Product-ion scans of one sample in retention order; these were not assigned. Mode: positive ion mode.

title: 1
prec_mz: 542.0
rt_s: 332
mz: [126.1, 167.0, 184.0, 185.0, 339.2, 353.7, 354.4, 362.1, 379.8, 386.2, 418.6, 431.1, 456.5, 540.0]
rel: [100, 96, 999, 98, 98, 113, 106, 111, 96, 95, 117, 113, 104, 109]

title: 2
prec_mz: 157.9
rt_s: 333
mz: [75.6, 89.4, 90.7, 106.9, 113.9, 115.9, 120.9, 128.0, 134.4, 136.3, 138.9]
rel: [730, 430, 430, 451, 419, 483, 999, 150, 644, 226, 322]

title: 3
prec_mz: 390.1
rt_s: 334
mz: [144.0, 166.4, 190.9, 210.0, 222.4, 240.1, 262.7, 269.9, 284.1, 318.7, 328.1, 359.6, 361.1, 387.0]
rel: [248, 324, 302, 265, 270, 308, 243, 286, 454, 232, 999, 265, 319, 292]

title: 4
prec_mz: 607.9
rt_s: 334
mz: [102.0, 107.0, 147.7, 239.9, 358.6, 415.9, 436.9, 516.0, 541.9, 549.1, 578.8, 584.9, 585.9, 602.9]
rel: [357, 370, 351, 271, 311, 404, 589, 337, 298, 291, 291, 999, 503, 503]

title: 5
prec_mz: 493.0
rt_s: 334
mz: [98.4, 102.2, 109.0, 123.0, 142.0, 159.8, 167.8, 183.9, 184.9, 273.0, 291.9, 330.1, 332.1, 412.6]
rel: [171, 178, 320, 195, 195, 181, 206, 999, 178, 235, 192, 210, 235, 217]

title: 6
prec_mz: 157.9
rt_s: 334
mz: [88.9, 98.9, 106.9, 121.9, 124.9, 133.9, 133.9, 134.9, 134.9, 148.8, 148.9, 152.8, 154.9]
rel: [403, 218, 371, 218, 269, 999, 160, 410, 314, 224, 301, 250, 378]

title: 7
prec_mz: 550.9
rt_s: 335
mz: [123.0, 151.0, 165.0, 181.0, 189.0, 201.0, 269.0, 325.0, 325.9, 344.7, 353.1, 368.1, 453.0, 513.5]
rel: [331, 304, 594, 351, 324, 304, 331, 317, 304, 324, 344, 351, 999, 338]

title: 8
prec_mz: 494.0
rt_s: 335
mz: [145.0, 166.4, 169.9, 177.0, 183.9, 184.0, 206.0, 253.0, 255.0, 346.8, 347.7, 393.9, 415.6, 436.9]
rel: [198, 205, 194, 186, 999, 302, 216, 186, 205, 183, 186, 179, 280, 242]

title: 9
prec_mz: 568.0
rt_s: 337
mz: [68.8, 104.0, 138.0, 158.9, 181.2, 184.0, 185.0, 269.0, 323.6, 336.7, 359.6, 449.1, 506.9, 565.8]
rel: [297, 280, 382, 325, 303, 999, 639, 291, 308, 280, 303, 360, 394, 314]

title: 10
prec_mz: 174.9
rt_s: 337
mz: [63.4, 101.9, 111.0, 134.9, 138.9, 139.9, 140.8, 140.9, 152.9, 154.9, 156.9, 158.9, 166.9, 174.9]
rel: [508, 254, 169, 372, 339, 271, 296, 330, 686, 102, 999, 686, 390, 567]

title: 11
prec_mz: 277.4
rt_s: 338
mz: [63.8, 112.9, 120.4, 121.9, 140.4, 177.9, 180.9, 198.8, 198.8, 216.8, 216.8, 221.3, 238.8, 264.8]
rel: [494, 494, 608, 546, 618, 608, 484, 598, 474, 999, 536, 525, 505, 536]

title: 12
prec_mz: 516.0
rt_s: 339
mz: [53.0, 70.1, 87.4, 116.7, 124.9, 130.7, 184.0, 190.0, 201.1, 336.9, 435.1, 473.8, 491.7, 512.1]
rel: [99, 83, 87, 87, 111, 113, 999, 83, 97, 87, 83, 97, 91, 117]

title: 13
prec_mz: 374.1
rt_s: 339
mz: [107.0, 127.6, 170.9, 182.8, 218.0, 253.2, 268.1, 274.1, 290.4, 312.1, 321.8, 337.7, 356.1, 374.1]
rel: [421, 413, 360, 541, 383, 390, 353, 368, 383, 999, 353, 353, 481, 879]

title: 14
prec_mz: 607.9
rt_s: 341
mz: [96.9, 357.8, 396.1, 422.6, 436.9, 437.9, 467.5, 548.9, 566.9, 567.9, 584.9, 585.9, 587.9, 602.9]
rel: [169, 195, 182, 185, 231, 182, 172, 413, 394, 189, 999, 625, 264, 491]

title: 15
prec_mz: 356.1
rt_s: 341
mz: [99.3, 149.0, 164.5, 165.6, 173.0, 184.9, 204.8, 237.0, 249.0, 299.7, 310.1, 312.1, 337.1, 356.1]
rel: [158, 172, 201, 190, 183, 165, 216, 176, 216, 158, 205, 226, 169, 999]

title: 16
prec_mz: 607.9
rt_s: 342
mz: [142.0, 231.9, 280.9, 291.9, 397.3, 415.0, 436.9, 441.7, 527.4, 566.9, 584.9, 585.9, 586.9, 605.0]
rel: [220, 207, 207, 224, 216, 211, 249, 228, 207, 270, 999, 257, 431, 303]

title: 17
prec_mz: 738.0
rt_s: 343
mz: [189.0, 283.0, 338.0, 354.0, 360.0, 366.3, 376.1, 436.9, 437.9, 438.9, 461.7, 621.7, 700.2, 738.0]
rel: [21, 21, 22, 24, 21, 22, 22, 999, 275, 108, 23, 21, 26, 28]

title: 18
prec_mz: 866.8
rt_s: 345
mz: [261.0, 303.1, 311.0, 393.0, 436.9, 452.9, 453.9, 455.1, 482.5, 561.0, 669.4, 707.7, 734.2, 763.1]
rel: [93, 80, 111, 80, 139, 999, 93, 115, 102, 95, 80, 85, 104, 93]

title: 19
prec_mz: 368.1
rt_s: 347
mz: [127.0, 131.2, 180.0, 193.9, 199.2, 208.9, 226.9, 232.7, 235.0, 247.4, 268.1, 303.1, 341.6, 368.1]
rel: [85, 83, 83, 102, 82, 78, 90, 77, 85, 80, 110, 78, 92, 999]

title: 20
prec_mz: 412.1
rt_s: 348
mz: [51.9, 95.7, 97.5, 119.0, 135.0, 142.8, 191.0, 249.0, 272.7, 304.9, 330.8, 332.6, 344.1, 412.1]
rel: [67, 69, 72, 224, 67, 61, 77, 72, 73, 64, 65, 67, 62, 999]

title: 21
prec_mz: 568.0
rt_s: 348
mz: [52.6, 104.0, 117.4, 124.9, 135.0, 155.2, 184.0, 185.0, 350.9, 359.0, 455.7, 466.5, 505.9, 506.9]
rel: [123, 330, 118, 123, 144, 123, 999, 209, 114, 118, 121, 121, 146, 165]

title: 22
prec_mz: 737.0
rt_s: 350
mz: [156.8, 175.0, 293.1, 338.2, 362.1, 390.0, 425.9, 429.5, 436.9, 481.0, 504.0, 528.4, 734.8, 737.0]
rel: [163, 134, 142, 114, 116, 114, 111, 116, 222, 114, 111, 145, 111, 999]

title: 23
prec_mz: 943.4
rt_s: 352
mz: [104.0, 322.9, 375.0, 451.9, 644.8, 658.7, 765.1, 776.1, 814.1, 818.1, 820.2, 860.4, 874.7, 943.4]
rel: [318, 257, 371, 333, 295, 272, 348, 242, 295, 220, 439, 272, 265, 999]

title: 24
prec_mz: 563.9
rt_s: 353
mz: [51.8, 104.0, 133.0, 146.9, 184.0, 184.0, 210.0, 344.9, 361.3, 381.0, 441.0, 484.8, 504.9, 506.9]
rel: [279, 325, 259, 599, 999, 299, 264, 340, 264, 375, 299, 309, 375, 614]

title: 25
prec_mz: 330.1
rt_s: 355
mz: [79.4, 102.0, 106.0, 107.0, 144.7, 171.0, 215.9, 268.1, 269.8, 284.1, 285.4, 312.1, 313.4, 330.1]
rel: [146, 304, 257, 146, 155, 149, 152, 152, 158, 149, 152, 304, 149, 999]

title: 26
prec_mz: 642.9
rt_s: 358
mz: [92.5, 104.0, 123.0, 245.1, 269.1, 277.0, 282.8, 338.1, 361.0, 385.0, 504.0, 519.6, 591.3, 642.9]
rel: [117, 140, 140, 131, 222, 117, 999, 138, 168, 182, 119, 124, 133, 173]

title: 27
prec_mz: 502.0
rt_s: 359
mz: [49.1, 104.0, 129.0, 155.0, 175.0, 187.0, 203.0, 215.9, 239.9, 261.0, 278.0, 339.1, 361.0, 440.9]
rel: [320, 414, 331, 298, 298, 309, 337, 425, 320, 320, 326, 486, 999, 370]

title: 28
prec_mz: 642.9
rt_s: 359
mz: [67.7, 163.0, 178.7, 264.8, 282.8, 307.0, 330.8, 361.0, 362.0, 377.0, 444.9, 483.0, 502.2, 642.9]
rel: [325, 278, 296, 491, 999, 272, 290, 467, 296, 290, 266, 343, 343, 668]

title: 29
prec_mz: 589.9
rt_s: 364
mz: [183.9, 193.0, 285.1, 314.9, 407.0, 438.7, 460.9, 478.9, 479.9, 496.9, 504.9, 511.3, 530.9, 533.9]
rel: [999, 495, 495, 715, 449, 458, 477, 550, 495, 733, 522, 458, 760, 467]

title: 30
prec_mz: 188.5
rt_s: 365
mz: [129.0, 136.0, 136.5, 138.0, 147.0, 148.5, 156.0, 157.0, 158.8, 159.0, 165.0, 167.0, 177.0, 178.9]
rel: [446, 282, 378, 367, 497, 327, 999, 277, 277, 293, 576, 327, 344, 277]

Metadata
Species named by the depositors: Bryozoans and Tunicates
MS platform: maXis
Preparation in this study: Extracted with ethyl acetate and methanol; UPLC-MS/MS on a Bruker maXis qTOF.
Study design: Benthic interaction samples (mostly bryozoans and tunicates) were collected from ARMS plates in Moorea.
Method: UPLC-MS/MS qTOF maXis
Setting: ARMS plates, Moorea, Pacific Ocean
Extract: ethyl acetate and methanol
Title: Moorea Interactions 2014 UPLC-MS/MS qTOF Maxis
Repository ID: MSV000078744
